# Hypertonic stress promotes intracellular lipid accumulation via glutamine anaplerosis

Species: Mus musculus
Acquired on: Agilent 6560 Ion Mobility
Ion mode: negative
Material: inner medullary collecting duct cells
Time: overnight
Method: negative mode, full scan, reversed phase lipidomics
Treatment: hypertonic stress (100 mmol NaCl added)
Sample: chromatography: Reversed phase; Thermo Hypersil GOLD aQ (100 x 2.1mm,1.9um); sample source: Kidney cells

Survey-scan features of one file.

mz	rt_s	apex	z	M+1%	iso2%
1302.0716	810	4.0e5	1	86	42
1294.0660	810	3.7e5	1	86	40
1268.0502	810	2.3e5	1	83	36
1318.0660	810	3.1e4	1	98	90
596.5318	811	2.5e7	-	-	-
597.5319	811	2.3e7	1	27	4
550.5211	811	3.8e6	1	37	7
1328.0862	811	1.7e5	1	77	45
1148.0527	811	9.6e4	1	83	33
1314.0897	811	2.8e4	1	86	46
248.9726	812	1.7e5	1	3	-
1276.0556	813	3.9e5	1	85	38
586.4972	813	1.8e5	1	41	37
613.5161	813	1.8e5	1	41	11
165.0193	813	6.5e4	-	-	-
1366.1203	813	4.2e4	1	77	42
1408.1322	813	4.1e4	1	91	45
724.5292	815	8.6e5	1	46	-
801.5759	815	1.7e5	1	57	-
1305.0858	815	9.1e4	1	44	20
1340.0822	816	5.9e4	1	81	40
864.6090	817	1.7e5	1	55	-
812.5752	817	1.7e5	1	48	-
792.5648	817	9.6e4	1	47	-
873.5824	817	6.2e4	1	49	-
827.5925	817	3.3e4	-	-	-
746.5377	817	3.1e4	-	-	-
889.5815	818	9.4e5	1	50	16
1574.1448	819	4.5e4	1	98	-
880.6061	819	4.1e4	1	62	-
1548.1350	819	4.1e4	1	80	48
776.5652	820	6.8e5	1	52	-
760.5158	820	9.1e4	1	46	-
788.5466	821	2.3e6	1	44	13
810.5273	821	6.7e4	1	47	-
803.5882	821	5.3e4	-	-	-
1537.1395	822	5.5e4	-	-	-
747.5588	822	4.0e4	-	-	-
1562.1550	822	3.3e4	1	95	-
712.5284	822	2.7e4	1	47	-
750.5450	823	2.9e6	1	47	-
915.5960	823	1.3e5	1	57	18
818.5326	823	5.6e4	1	50	-
1540.0992	823	5.1e4	1	99	60
769.5577	824	2.7e5	-	-	-
1546.1496	824	3.2e4	1	92	-
529.4625	824	2.7e4	1	46	-
1520.1232	824	2.6e4	1	95	-
801.6038	825	3.3e4	-	-	-
840.6127	826	8.9e5	1	54	15
838.5965	826	2.2e5	1	54	-
738.5441	826	1.6e5	1	46	-
856.6078	827	8.8e5	1	51	16
814.5969	827	8.0e5	1	49	-
730.5395	827	2.7e5	1	44	12
778.5733	828	3.2e5	1	50	16
756.5554	828	4.7e4	1	49	-
1452.0781	828	2.8e4	1	95	-
1512.1345	829	6.2e4	1	97	-
707.6556	829	3.5e4	1	50	19
674.5130	829	3.4e4	1	50	-
700.5295	830	7.3e6	1	41	-
1402.0633	830	2.0e5	1	90	45
1252.0554	830	7.9e4	1	87	38
1490.0800	830	7.2e4	1	90	45
1486.1198	830	6.2e4	1	95	50
1496.1316	830	5.9e4	1	90	-
1460.1049	830	3.9e4	1	87	48
1480.1089	830	2.7e4	1	86	-
1428.0787	831	1.1e5	1	91	48
1454.0933	831	6.4e4	1	81	45
849.5840	831	5.0e4	1	50	-
1475.1234	831	3.1e4	1	54	-
1539.1502	831	2.9e4	-	-	-
726.5449	832	2.0e6	1	44	-
794.5706	832	4.3e5	1	52	14
818.5922	833	5.2e5	1	49	16
1444.1082	833	7.8e4	1	91	-
740.5587	833	6.5e4	1	49	-
1418.0933	833	3.3e4	1	83	-
1522.1433	833	3.1e4	1	94	-
844.6074	834	2.0e5	1	54	16
1470.1197	834	6.4e4	1	94	-
766.5688	834	3.6e4	1	46	-
866.6279	835	2.8e5	1	54	16
676.5289	835	7.6e4	1	39	14
875.6008	835	4.8e4	1	50	23
1431.0942	835	3.1e4	1	87	-
788.5763	836	2.5e6	1	46	-
768.5555	836	1.2e6	1	46	14
762.5663	836	9.2e5	1	47	-
882.6224	836	2.0e5	1	54	18
633.6191	836	9.9e4	1	47	-
1532.1452	836	3.6e4	1	103	-
836.5435	836	2.6e4	1	53	-
1506.1319	836	2.6e4	1	90	-
702.5437	837	1.6e6	1	39	10
610.5420	837	3.5e5	1	41	10
703.6587	837	4.8e4	1	40	-
728.5595	838	1.0e6	1	42	12
